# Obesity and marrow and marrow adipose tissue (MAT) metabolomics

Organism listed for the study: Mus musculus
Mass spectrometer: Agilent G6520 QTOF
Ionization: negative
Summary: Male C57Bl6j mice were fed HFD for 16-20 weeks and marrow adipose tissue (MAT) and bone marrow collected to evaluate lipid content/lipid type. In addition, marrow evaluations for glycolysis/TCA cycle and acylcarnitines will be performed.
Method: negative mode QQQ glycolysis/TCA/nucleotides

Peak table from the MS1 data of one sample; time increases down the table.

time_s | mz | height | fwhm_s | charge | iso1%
1312 | 212.934 | 8.2e2 | 11 | - | -
1312 | 579.337 | 8.2e2 | 28 | - | -
1313 | 309.108 | 1.1e3 | 9 | - | -
1313 | 404.987 | 8.6e2 | 8 | - | -
1314 | 529.299 | 1.3e3 | 33 | - | -
1314 | 475.291 | 9.6e2 | 9 | - | -
1315 | 253.021 | 8.2e2 | 5 | - | -
1316 | 313.913 | 1.2e3 | 14 | - | -
1317 | 272.887 | 8.4e2 | 44 | - | -
1318 | 309.104 | 1.8e3 | 86 | - | -
1318 | 501.532 | 9.1e2 | 10 | - | -
1319 | 534.812 | 9.1e2 | 20 | 1 | 42
1320 | 890.079 | 1.9e3 | 10 | - | -
1321 | 194.909 | 1.7e3 | 38 | - | -
1321 | 407.549 | 1.5e3 | 11 | - | -
1321 | 816.111 | 1.3e3 | 10 | 1 | 44
1321 | 910.049 | 1.3e3 | 10 | 1 | 52
1321 | 827.099 | 1.3e3 | 9 | 2 | 68
1321 | 529.531 | 1.1e3 | 9 | 2 | 45
1321 | 424.543 | 1.0e3 | 9 | - | -
1321 | 412.830 | 8.7e2 | 13 | - | -
1321 | 291.093 | 8.7e2 | 9 | - | -
1322 | 890.072 | 2.1e3 | 13 | 1 | 38
1322 | 453.538 | 1.9e3 | 11 | 2 | 42
1322 | 502.519 | 1.7e3 | 9 | 2 | 57
1322 | 541.505 | 1.3e3 | 9 | 2 | 45
1322 | 134.048 | 1.2e3 | 10 | - | -
1322 | 520.527 | 8.6e2 | 12 | - | -
1322 | 728.157 | 8.6e2 | 12 | - | -
1322 | 894.090 | 8.4e2 | 8 | - | -
1323 | 407.554 | 1.8e3 | 10 | - | -
1324 | 665.047 | 9.0e2 | 8 | - | -
1324 | 329.924 | 8.0e2 | 6 | - | -
1325 | 477.274 | 8.9e2 | 17 | - | -
1326 | 276.934 | 1.4e3 | 64 | - | -
1326 | 180.990 | 7.8e2 | 7 | - | -
1327 | 760.084 | 9.7e2 | 14 | - | -
1328 | 792.113 | 8.3e2 | 11 | - | -
1330 | 499.279 | 8.4e2 | 13 | - | -
1330 | 331.921 | 7.8e2 | 11 | - | -
1330 | 311.913 | 1.9e3 | 10 | - | -
1331 | 798.094 | 1.5e3 | 10 | - | -
1331 | 486.261 | 9.6e2 | 15 | - | -
1331 | 506.303 | 7.7e2 | 10 | - | -
1332 | 176.046 | 1.1e3 | 8 | - | -
1332 | 758.067 | 1.1e3 | 11 | - | -
1332 | 446.240 | 1.1e3 | 12 | - | -
1332 | 531.313 | 8.6e2 | 10 | - | -
1333 | 294.996 | 9.2e2 | 17 | - | -
1333 | 238.982 | 8.3e2 | 17 | - | -
1333 | 332.144 | 8.1e2 | 10 | - | -
1333 | 532.326 | 8.1e2 | 11 | - | -
1334 | 212.933 | 1.2e3 | 21 | - | -
1334 | 261.060 | 1.1e3 | 76 | - | -
1334 | 545.995 | 1.0e3 | 12 | - | -
1334 | 479.977 | 9.2e2 | 12 | - | -
1334 | 499.981 | 8.1e2 | 9 | - | -
1335 | 885.048 | 1.4e3 | 8 | 1 | 35
1335 | 362.054 | 1.0e3 | 11 | - | -
1335 | 541.978 | 9.2e2 | 8 | - | -
1335 | 219.849 | 8.1e2 | 9 | - | -
1336 | 501.982 | 1.4e3 | 7 | - | -
1336 | 168.993 | 8.1e2 | 10 | - | -
1337 | 479.970 | 7.9e2 | 11 | - | -
1338 | 788.096 | 8.5e2 | 14 | - | -
1338 | 518.854 | 7.7e2 | 20 | - | -
1339 | 249.977 | 1.0e3 | 58 | - | -
1340 | 397.866 | 1.1e3 | 6 | - | -
1341 | 485.269 | 8.4e2 | 78 | - | -
1342 | 434.304 | 1.3e3 | 14 | - | -
1343 | 168.991 | 8.6e2 | 52 | - | -
1344 | 195.812 | 1.8e3 | 124 | - | -
1344 | 446.246 | 1.1e3 | 14 | - | -
1344 | 414.543 | 1.1e3 | 11 | 2 | 41
1344 | 637.342 | 9.0e2 | 37 | - | -
1345 | 472.252 | 1.1e3 | 86 | - | -
1345 | 326.025 | 9.5e2 | 12 | - | -
1345 | 253.020 | 8.9e2 | 29 | - | -
1346 | 663.359 | 8.8e2 | 14 | - | -
1346 | 697.352 | 8.5e2 | 96 | 1 | 53
1347 | 515.286 | 1.7e3 | 143 | - | -
1347 | 403.000 | 1.0e3 | 29 | - | -
1347 | 250.984 | 9.4e2 | 5 | - | -
1347 | 347.091 | 8.1e2 | 27 | - | -
1348 | 473.274 | 1.4e3 | 33 | - | -
1348 | 474.265 | 1.0e3 | 15 | - | -
1349 | 382.546 | 9.6e2 | 10 | - | -
1350 | 398.867 | 1.2e3 | 124 | - | -
1350 | 348.883 | 9.5e2 | 14 | - | -
1351 | 395.872 | 1.1e3 | 133 | - | -
1351 | 284.268 | 8.1e2 | 23 | - | -
1352 | 786.044 | 1.1e3 | 10 | - | -
1352 | 516.293 | 1.0e3 | 34 | - | -
1352 | 329.925 | 8.7e2 | 40 | - | -
1353 | 327.019 | 1.8e3 | 82 | 1 | 24
1353 | 365.892 | 1.8e3 | 97 | - | -
1353 | 531.310 | 8.2e2 | 6 | - | -
1354 | 233.062 | 9.2e2 | 37 | - | -
1355 | 727.358 | 7.7e2 | 8 | - | -
1356 | 260.922 | 1.5e3 | 62 | - | -
1357 | 248.049 | 9.9e2 | 37 | - | -
1357 | 579.332 | 9.0e2 | 86 | - | -
1357 | 531.304 | 8.8e2 | 27 | - | -
1357 | 459.307 | 8.6e2 | 19 | - | -
1357 | 447.267 | 8.2e2 | 9 | - | -
1358 | 136.937 | 1.6e3 | 171 | - | -
1358 | 339.016 | 1.5e3 | 14 | - | -
1358 | 532.319 | 1.1e3 | 100 | - | -
1358 | 408.282 | 9.0e2 | 10 | - | -
1358 | 261.061 | 8.6e2 | 15 | - | -
1358 | 637.350 | 8.5e2 | 23 | - | -
1359 | 486.258 | 1.1e3 | 26 | - | -
1360 | 212.931 | 1.2e3 | 56 | - | -
1361 | 164.838 | 9.6e2 | 93 | - | -
1361 | 347.089 | 8.6e2 | 43 | - | -
1361 | 475.290 | 8.4e2 | 17 | - | -
1362 | 418.231 | 1.1e3 | 24 | - | -
1362 | 499.282 | 1.0e3 | 69 | - | -
1362 | 388.134 | 9.4e2 | 52 | - | -
1362 | 299.822 | 8.6e2 | 39 | - | -
1362 | 356.998 | 7.8e2 | 44 | - | -
1363 | 276.933 | 1.6e3 | 96 | - | -
1363 | 663.347 | 8.6e2 | 50 | - | -
1363 | 356.995 | 8.5e2 | 29 | - | -
1364 | 219.847 | 1.0e3 | 64 | - | -
1364 | 253.024 | 9.2e2 | 6 | - | -
1365 | 380.910 | 1.1e3 | 28 | - | -
1365 | 250.982 | 9.2e2 | 38 | - | -
1366 | 274.054 | 1.4e3 | 82 | - | -
1366 | 474.262 | 8.9e2 | 8 | - | -
1366 | 316.066 | 8.4e2 | 31 | - | -
1367 | 313.912 | 1.9e3 | 17 | - | -
1367 | 486.256 | 1.0e3 | 62 | - | -
1368 | 486.262 | 9.3e2 | 12 | - | -
1369 | 445.249 | 8.9e2 | 10 | - | -
1370 | 504.300 | 1.7e3 | 51 | - | -
1370 | 448.007 | 1.3e3 | 9 | - | -
1370 | 485.991 | 1.3e3 | 9 | - | -
1372 | 464.275 | 9.0e2 | 6 | - | -
1372 | 235.926 | 8.9e2 | 63 | - | -
1373 | 529.294 | 1.6e3 | 133 | - | -
1373 | 119.018 | 1.1e3 | 9 | - | -
1373 | 447.272 | 9.7e2 | 42 | - | -
1373 | 253.021 | 9.2e2 | 23 | - | -
1374 | 199.807 | 1.4e3 | 56 | - | -
1375 | 368.887 | 8.8e2 | 18 | - | -
1376 | 339.016 | 1.4e3 | 8 | - | -
1376 | 284.270 | 8.9e2 | 84 | - | -
1376 | 673.339 | 8.8e2 | 15 | - | -
1377 | 517.283 | 1.0e3 | 32 | - | -
1377 | 402.998 | 9.1e2 | 68 | - | -
1377 | 435.285 | 8.6e2 | 21 | - | -
1377 | 209.063 | 7.8e2 | 5 | - | -
1378 | 329.927 | 1.0e3 | 20 | - | -
1379 | 419.213 | 9.0e2 | 18 | - | -
1379 | 299.822 | 8.3e2 | 47 | - | -
1381 | 119.016 | 1.1e3 | 27 | - | -
1381 | 637.344 | 8.9e2 | 34 | - | -
1381 | 460.238 | 8.3e2 | 33 | - | -
1382 | 504.300 | 1.7e3 | 47 | - | -
1382 | 473.272 | 1.4e3 | 73 | - | -
1382 | 261.059 | 1.0e3 | 65 | - | -
1382 | 270.906 | 8.9e2 | 7 | - | -
1382 | 194.906 | 7.9e2 | 6 | - | -
1383 | 294.892 | 1.3e3 | 94 | - | -
1383 | 288.066 | 8.5e2 | 8 | - | -
1383 | 546.318 | 8.5e2 | 75 | - | -
1384 | 464.271 | 1.1e3 | 112 | - | -
1384 | 326.024 | 8.6e2 | 62 | - | -
1385 | 255.823 | 1.3e3 | 14 | - | -
1385 | 638.034 | 1.0e3 | 52 | - | -
1385 | 329.096 | 9.5e2 | 67 | - | -
1385 | 214.916 | 9.1e2 | 64 | - | -
1385 | 249.980 | 7.9e2 | 12 | - | -
1386 | 367.890 | 9.3e2 | 56 | - | -
1386 | 673.346 | 8.7e2 | 9 | - | -
1386 | 388.137 | 7.8e2 | 17 | - | -
1386 | 348.879 | 7.8e2 | 14 | - | -
1387 | 194.910 | 9.1e2 | 6 | - | -
1389 | 339.020 | 1.4e3 | 9 | - | -
1389 | 331.922 | 1.1e3 | 106 | - | -
1390 | 418.230 | 1.1e3 | 53 | - | -
1391 | 346.880 | 1.7e3 | 66 | - | -
1391 | 446.240 | 1.0e3 | 17 | - | -
1391 | 235.924 | 9.2e2 | 44 | - | -
1391 | 673.339 | 7.9e2 | 20 | - | -
1392 | 297.825 | 1.1e3 | 84 | - | -
1392 | 449.293 | 1.1e3 | 111 | - | -
1393 | 290.909 | 1.6e3 | 137 | - | -
1393 | 474.258 | 9.3e2 | 23 | - | -
1393 | 475.846 | 7.9e2 | 18 | - | -
1394 | 491.276 | 8.4e2 | 13 | - | -
1395 | 293.893 | 1.6e3 | 99 | - | -
1395 | 255.823 | 1.2e3 | 31 | - | -
1395 | 214.917 | 9.1e2 | 58 | - | -
1397 | 155.948 | 1.6e3 | 314 | - | -
1398 | 248.046 | 9.5e2 | 44 | - | -
1398 | 485.267 | 7.9e2 | 25 | - | -
1399 | 238.981 | 1.1e3 | 38 | - | -
1399 | 356.999 | 7.8e2 | 14 | - | -
1399 | 673.351 | 7.7e2 | 10 | - | -
1400 | 434.299 | 9.7e2 | 68 | - | -
1401 | 270.900 | 8.8e2 | 5 | - | -
1402 | 439.878 | 8.4e2 | 43 | - | -
1403 | 339.014 | 1.5e3 | 8 | - | -
1403 | 408.283 | 9.8e2 | 28 | - | -
1404 | 341.032 | 8.7e2 | 26 | - | -
1405 | 253.022 | 1.2e3 | 8 | - | -
1405 | 416.270 | 8.8e2 | 22 | - | -
1407 | 233.061 | 1.0e3 | 28 | - | -
1408 | 530.325 | 1.3e3 | 22 | - | -
1409 | 256.238 | 9.4e2 | 34 | - | -
1410 | 260.923 | 1.1e3 | 10 | - | -
1410 | 578.820 | 7.9e2 | 40 | - | -
1412 | 477.265 | 1.1e3 | 18 | - | -
1412 | 248.044 | 8.4e2 | 13 | - | -
1413 | 502.270 | 8.6e2 | 27 | - | -
1413 | 475.846 | 8.2e2 | 40 | - | -
1413 | 372.870 | 7.6e2 | 105 | - | -
1416 | 294.891 | 1.3e3 | 160 | - | -
1417 | 338.977 | 1.1e3 | 5 | - | -
1417 | 212.930 | 9.8e2 | 17 | - | -
1418 | 505.292 | 1.0e3 | 11 | - | -
1418 | 430.837 | 8.8e2 | 41 | - | -
1419 | 276.937 | 1.2e3 | 9 | - | -
1419 | 339.033 | 1.0e3 | 10 | - | -
1419 | 270.900 | 7.8e2 | 9 | - | -
1420 | 177.042 | 8.2e2 | 29 | - | -
1422 | 343.997 | 8.8e2 | 38 | - | -
1422 | 447.272 | 7.7e2 | 10 | - | -
1423 | 372.973 | 1.3e3 | 21 | - | -
1423 | 534.813 | 1.2e3 | 177 | 1 | 40
1423 | 543.943 | 8.7e2 | 8 | - | -
1425 | 565.956 | 1.8e3 | 12 | - | -
1425 | 521.009 | 1.4e3 | 11 | - | -
1425 | 119.020 | 1.0e3 | 16 | - | -
1426 | 197.042 | 8.1e2 | 27 | - | -
1428 | 198.956 | 2.0e3 | 278 | - | -
1428 | 272.887 | 8.7e2 | 19 | - | -
1430 | 289.916 | 1.2e3 | 8 | - | -
1430 | 256.236 | 9.0e2 | 33 | - | -
1431 | 338.983 | 1.1e3 | 16 | - | -
1431 | 253.019 | 1.0e3 | 13 | - | -
1431 | 233.063 | 8.0e2 | 6 | - | -
1433 | 442.870 | 1.6e3 | 289 | 1 | 30
1433 | 504.302 | 1.4e3 | 45 | - | -
1433 | 477.263 | 9.9e2 | 8 | - | -
1433 | 486.257 | 8.9e2 | 10 | - | -
1433 | 491.268 | 7.7e2 | 7 | - | -
1434 | 473.270 | 1.1e3 | 31 | - | -
1435 | 530.321 | 1.3e3 | 69 | - | -
1435 | 531.306 | 7.8e2 | 40 | - | -
1436 | 212.932 | 1.2e3 | 23 | - | -
1436 | 297.824 | 8.8e2 | 52 | - | -
1437 | 211.933 | 1.3e3 | 126 | - | -
1437 | 209.065 | 7.9e2 | 53 | - | -
1438 | 119.018 | 8.7e2 | 21 | - | -
1440 | 635.360 | 8.8e2 | 63 | - | -
1441 | 194.909 | 9.2e2 | 7 | - | -
1441 | 416.273 | 7.9e2 | 28 | - | -
1441 | 472.252 | 7.7e2 | 7 | - | -
1442 | 188.982 | 8.2e2 | 10 | - | -
1442 | 199.805 | 7.7e2 | 8 | - | -
1443 | 477.268 | 1.1e3 | 23 | 1 | 28
1443 | 505.284 | 1.0e3 | 18 | - | -
1443 | 446.241 | 9.0e2 | 38 | - | -
1444 | 486.256 | 1.0e3 | 66 | - | -
1444 | 253.019 | 8.9e2 | 11 | - | -
1444 | 248.049 | 8.6e2 | 12 | - | -
1446 | 293.893 | 1.4e3 | 92 | - | -
1447 | 339.033 | 1.1e3 | 19 | - | -
1447 | 331.920 | 1.0e3 | 8 | - | -
1448 | 238.979 | 1.1e3 | 33 | - | -
1448 | 188.983 | 9.6e2 | 114 | - | -
1449 | 531.301 | 8.4e2 | 18 | - | -
1451 | 491.271 | 8.1e2 | 13 | - | -
1453 | 261.059 | 1.0e3 | 136 | - | -
1453 | 257.820 | 1.0e3 | 28 | - | -
1453 | 173.077 | 8.2e2 | 57 | - | -
1454 | 309.103 | 9.8e2 | 14 | - | -
1454 | 164.837 | 8.2e2 | 30 | - | -
1454 | 329.095 | 7.9e2 | 6 | - | -
1455 | 505.282 | 9.6e2 | 50 | - | -
1456 | 327.019 | 1.0e3 | 53 | - | -
1457 | 356.994 | 1.1e3 | 18 | - | -
1459 | 253.023 | 8.7e2 | 21 | - | -
1460 | 235.925 | 8.4e2 | 38 | - | -
1461 | 332.919 | 1.8e3 | 125 | - | -
1461 | 531.306 | 7.7e2 | 20 | - | -
1462 | 130.994 | 1.7e3 | 123 | - | -
1462 | 238.981 | 1.3e3 | 23 | - | -
1463 | 490.289 | 9.7e2 | 6 | - | -
1463 | 441.875 | 8.1e2 | 130 | - | -
1467 | 356.997 | 9.5e2 | 168 | - | -
1469 | 397.868 | 1.8e3 | 253 | - | -
1469 | 212.931 | 1.1e3 | 32 | - | -
1469 | 309.105 | 9.6e2 | 29 | - | -
1469 | 475.849 | 8.1e2 | 13 | - | -
1470 | 331.922 | 1.3e3 | 128 | - | -
1470 | 119.017 | 9.8e2 | 16 | - | -
1470 | 209.066 | 8.1e2 | 89 | - | -
1471 | 581.952 | 1.9e3 | 12 | - | -
1471 | 338.980 | 1.3e3 | 17 | - | -
1471 | 194.912 | 9.7e2 | 7 | - | -
1471 | 412.827 | 8.0e2 | 56 | - | -
1472 | 309.102 | 1.0e3 | 9 | - | -
1472 | 563.943 | 1.0e3 | 15 | - | -
1472 | 578.821 | 8.3e2 | 37 | - | -
1473 | 456.834 | 1.1e3 | 159 | - | -
1476 | 332.921 | 1.6e3 | 12 | - | -
1476 | 290.907 | 1.2e3 | 5 | - | -
1476 | 504.297 | 1.0e3 | 35 | - | -
1476 | 473.271 | 1.0e3 | 39 | - | -
1476 | 235.925 | 8.5e2 | 44 | - | -
1478 | 214.916 | 9.9e2 | 88 | - | -
1478 | 477.267 | 8.4e2 | 101 | - | -
1479 | 268.903 | 1.0e3 | 20 | - | -
1479 | 517.278 | 7.7e2 | 22 | - | -
1481 | 235.923 | 8.8e2 | 13 | - | -
1482 | 444.245 | 1.3e3 | 46 | - | -
1482 | 339.033 | 9.7e2 | 9 | - | -
1482 | 530.325 | 9.5e2 | 46 | - | -
1483 | 446.243 | 7.9e2 | 17 | - | -
1484 | 398.866 | 1.4e3 | 104 | - | -
1485 | 253.023 | 7.9e2 | 8 | - | -
1487 | 352.860 | 1.3e3 | 285 | - | -
1487 | 255.825 | 9.3e2 | 22 | - | -
1490 | 233.062 | 1.1e3 | 62 | - | -
1490 | 371.872 | 1.1e3 | 75 | - | -
1490 | 212.934 | 9.4e2 | 13 | - | -
1490 | 346.879 | 8.9e2 | 96 | - | -
1491 | 444.870 | 9.2e2 | 68 | - | -
1492 | 380.908 | 1.2e3 | 243 | - | -
1492 | 253.019 | 9.1e2 | 20 | - | -
1494 | 290.909 | 1.4e3 | 27 | - | -
1494 | 156.947 | 1.2e3 | 99 | - | -
1495 | 395.871 | 1.6e3 | 216 | - | -
1495 | 188.983 | 8.9e2 | 24 | - | -
1495 | 180.992 | 8.8e2 | 52 | - | -
1496 | 276.934 | 1.8e3 | 163 | 1 | 16
1497 | 260.921 | 1.5e3 | 130 | - | -
1497 | 257.822 | 9.0e2 | 27 | - | -
1498 | 297.826 | 1.1e3 | 55 | - | -
1498 | 412.826 | 8.7e2 | 54 | - | -
1499 | 339.033 | 1.1e3 | 15 | - | -
1500 | 309.103 | 9.5e2 | 65 | - | -
1500 | 473.269 | 9.3e2 | 18 | - | -
1500 | 505.291 | 8.1e2 | 8 | - | -
1500 | 119.017 | 7.7e2 | 17 | - | -
1501 | 345.092 | 7.7e2 | 26 | - | -
1503 | 332.919 | 1.8e3 | 37 | - | -
1504 | 441.878 | 8.9e2 | 21 | - | -
1505 | 530.321 | 8.3e2 | 51 | - | -
1505 | 180.990 | 7.8e2 | 14 | - | -
1506 | 501.271 | 1.0e3 | 14 | - | -
1508 | 327.020 | 9.3e2 | 29 | - | -
1509 | 504.304 | 8.7e2 | 8 | - | -
1511 | 259.923 | 2.1e3 | 403 | - | -
1511 | 440.876 | 2.0e3 | 230 | - | -
1512 | 261.056 | 8.4e2 | 8 | - | -
1513 | 518.853 | 1.2e3 | 154 | - | -
1513 | 268.903 | 1.1e3 | 85 | - | -
1513 | 470.261 | 1.1e3 | 49 | - | -
1515 | 338.980 | 1.1e3 | 6 | - | -
1516 | 439.878 | 1.2e3 | 128 | - | -
1516 | 504.296 | 7.9e2 | 25 | - | -
1519 | 290.909 | 1.4e3 | 48 | - | -
1519 | 515.281 | 8.9e2 | 9 | - | -
1520 | 329.926 | 1.1e3 | 94 | - | -
1521 | 488.285 | 1.5e3 | 41 | - | -
1522 | 578.820 | 1.1e3 | 124 | - | -
1522 | 212.932 | 9.9e2 | 35 | - | -
1522 | 486.256 | 9.4e2 | 32 | - | -
1522 | 517.272 | 7.8e2 | 23 | - | -
1524 | 444.242 | 9.1e2 | 9 | - | -
1524 | 329.095 | 7.7e2 | 59 | - | -
1527 | 515.285 | 1.0e3 | 59 | 1 | 36
1527 | 253.024 | 7.7e2 | 13 | - | -
1528 | 332.919 | 1.8e3 | 253 | - | -
1529 | 501.271 | 9.0e2 | 32 | - | -
1529 | 230.918 | 8.8e2 | 89 | - | -
1529 | 473.275 | 7.9e2 | 46 | - | -
1535 | 211.932 | 1.1e3 | 28 | - | -
1535 | 253.021 | 1.0e3 | 27 | - | -
1535 | 444.869 | 7.8e2 | 98 | - | -
1536 | 327.021 | 8.1e2 | 42 | - | -
1538 | 444.242 | 1.1e3 | 49 | - | -
1538 | 119.020 | 9.3e2 | 10 | - | -
1538 | 177.043 | 8.1e2 | 59 | - | -
1539 | 338.978 | 8.6e2 | 12 | - | -
1539 | 501.265 | 8.3e2 | 13 | - | -
1541 | 475.845 | 1.0e3 | 124 | - | -
1544 | 372.968 | 7.8e2 | 15 | - | -
1545 | 500.842 | 8.7e2 | 98 | - | -
1547 | 119.020 | 9.4e2 | 26 | - | -
1548 | 515.288 | 8.8e2 | 7 | - | -
1549 | 530.320 | 7.8e2 | 19 | - | -
1551 | 372.869 | 8.9e2 | 61 | - | -
1551 | 339.032 | 8.5e2 | 4 | - | -
1552 | 248.046 | 8.7e2 | 82 | - | -
